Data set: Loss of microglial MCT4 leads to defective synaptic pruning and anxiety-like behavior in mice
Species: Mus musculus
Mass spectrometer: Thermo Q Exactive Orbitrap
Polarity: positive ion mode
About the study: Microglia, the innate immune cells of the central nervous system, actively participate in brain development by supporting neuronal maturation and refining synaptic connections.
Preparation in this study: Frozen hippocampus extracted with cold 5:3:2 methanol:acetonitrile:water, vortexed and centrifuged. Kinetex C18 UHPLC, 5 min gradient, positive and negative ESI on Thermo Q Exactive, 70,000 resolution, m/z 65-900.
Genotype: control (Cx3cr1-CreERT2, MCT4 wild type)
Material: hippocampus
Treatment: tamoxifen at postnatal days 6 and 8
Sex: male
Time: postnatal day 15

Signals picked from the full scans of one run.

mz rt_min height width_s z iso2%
190.988 4.76 2.6e4 3 - -
350.058 4.76 3.5e4 5 - -
231.971 4.76 3.4e4 5 - -
82.019 4.76 3.3e4 8 - -
159.976 4.76 3.3e4 14 - -
382.837 4.76 3.0e4 4 - -
153.033 4.76 2.8e4 2 - -
113.036 4.77 3.7e4 4 - -
80.016 4.77 3.0e4 4 - -
90.009 4.77 1.8e5 11 - -
182.977 4.77 9.3e4 14 - -
97.534 4.77 4.4e4 31 - -
184.969 4.77 3.6e4 14 - -
116.107 4.77 3.4e4 8 - -
156.995 4.77 3.3e4 2 - -
98.060 4.77 3.3e4 5 - -
106.963 4.77 3.0e4 10 - -
121.027 4.77 2.9e4 5 - -
129.066 4.77 2.7e4 10 - -
110.017 4.78 9.8e4 12 - -
154.984 4.78 9.2e4 5 - -
120.966 4.78 4.1e4 3 - -
174.977 4.78 3.8e4 17 - -
323.888 4.78 3.8e4 18 - -
117.970 4.78 3.7e4 27 - -
199.076 4.78 3.7e4 5 - -
213.979 4.78 3.5e4 4 - -
143.963 4.78 3.4e4 6 - -
206.939 4.78 3.4e4 4 - -
136.076 4.78 3.2e4 22 - -
187.134 4.78 2.9e4 4 - -
94.547 4.78 2.8e4 3 - -
275.960 4.78 2.6e4 3 - -
127.039 4.78 2.4e4 2 - -
151.983 4.79 3.5e4 5 - -
184.990 4.79 4.3e4 18 - -
201.991 4.79 4.1e4 14 - -
99.516 4.79 3.2e4 3 - -
138.055 4.79 3.1e4 7 - -
182.978 4.80 8.1e4 4 - -
98.071 4.80 3.2e4 9 - -
232.928 4.80 4.4e4 25 - -
123.117 4.80 4.0e4 35 - -
144.066 4.80 3.6e4 5 - -
249.970 4.80 3.1e4 4 - -
80.948 4.80 2.6e4 3 - -
83.059 4.82 1.3e5 2 - -
130.982 4.82 3.9e4 6 - -
173.078 4.82 3.8e4 17 - -
122.019 4.82 3.3e4 10 - -
226.016 4.82 3.2e4 13 - -
197.117 4.82 3.0e4 2 - -
193.123 4.82 2.9e4 3 - -
185.154 4.82 2.6e4 4 - -
154.984 4.83 1.1e5 6 - -
154.985 4.83 9.2e4 2 - -
111.023 4.83 5.6e4 11 - -
141.953 4.83 5.2e4 3 - -
235.960 4.83 3.8e4 14 - -
141.994 4.83 3.4e4 5 - -
124.087 4.83 3.3e4 3 - -
125.982 4.83 3.2e4 2 - -
159.102 4.83 2.9e4 19 - -
100.112 4.83 2.9e4 5 - -
110.017 4.84 8.5e4 2 - -
131.979 4.84 4.5e4 8 - -
103.956 4.84 3.0e4 3 - -
169.998 4.84 4.5e4 5 - -
249.970 4.84 3.3e4 8 - -
158.977 4.84 2.6e4 3 - -
110.016 4.85 1.1e5 5 - -
182.977 4.85 8.6e4 6 - -
94.547 4.85 3.8e4 4 - -
326.920 4.85 3.2e4 6 - -
184.969 4.85 3.2e4 2 - -
129.959 4.85 3.1e4 8 - -
165.983 4.85 3.1e4 2 - -
86.006 4.86 2.7e4 2 - -
90.531 4.87 2.8e4 4 - -
143.981 4.87 2.8e4 4 - -
69.070 4.88 2.9e4 6 - -
90.009 4.88 1.9e5 6 - -
141.953 4.88 5.0e4 6 - -
227.128 4.88 3.4e4 7 - -
99.516 4.88 3.2e4 3 - -
151.112 4.88 2.9e4 2 - -
161.973 4.88 2.7e4 4 - -
273.955 4.88 2.7e4 4 - -
129.066 4.88 2.5e4 2 - -
74.975 4.89 3.6e4 6 - -
141.051 4.89 3.3e4 3 - -
350.058 4.89 3.1e4 3 - -
132.066 4.89 3.0e4 9 - -
195.100 4.89 2.8e4 5 - -
187.134 4.89 2.8e4 2 - -
83.086 4.89 2.7e4 5 - -
121.027 4.89 2.5e4 3 - -
158.081 4.89 2.4e4 2 - -
136.076 4.89 2.4e4 2 - -
226.016 4.89 2.4e4 2 - -
129.053 4.89 2.4e4 2 - -
339.861 4.89 2.4e4 3 - -
157.123 4.89 2.3e4 2 - -
168.990 4.90 3.1e4 3 - -
103.956 4.91 2.3e4 2 - -
87.092 4.91 4.1e4 4 - -
199.169 4.91 3.2e4 7 - -
120.966 4.91 2.6e4 2 - -
104.107 4.92 5.5e4 2 - -
141.964 4.92 3.9e4 4 - -
104.532 4.92 2.7e4 3 - -
110.016 4.93 1.1e5 2 - -
173.079 4.93 3.4e4 5 - -
154.984 4.93 1.1e5 7 - -
102.038 4.93 8.4e4 4 - -
188.979 4.93 2.5e4 3 - -
86.006 4.94 3.2e4 4 - -
142.991 4.94 3.0e4 3 - -
260.924 4.95 3.3e4 4 - -
133.927 4.95 3.2e4 12 - -
350.058 4.95 2.9e4 2 - -
182.977 4.95 9.1e4 6 - -
188.458 4.95 4.0e4 4 - -
79.517 4.95 2.9e4 4 - -
138.055 4.95 2.4e4 3 - -
124.087 4.96 4.1e4 4 - -
112.520 4.96 3.4e4 5 - -
170.961 4.96 3.0e4 9 - -
168.010 4.96 3.0e4 3 - -
174.977 4.96 2.9e4 2 - -
126.537 4.96 2.7e4 5 - -
165.091 4.96 2.7e4 2 - -
109.516 4.96 3.3e4 5 - -
195.122 4.97 2.5e4 3 - -
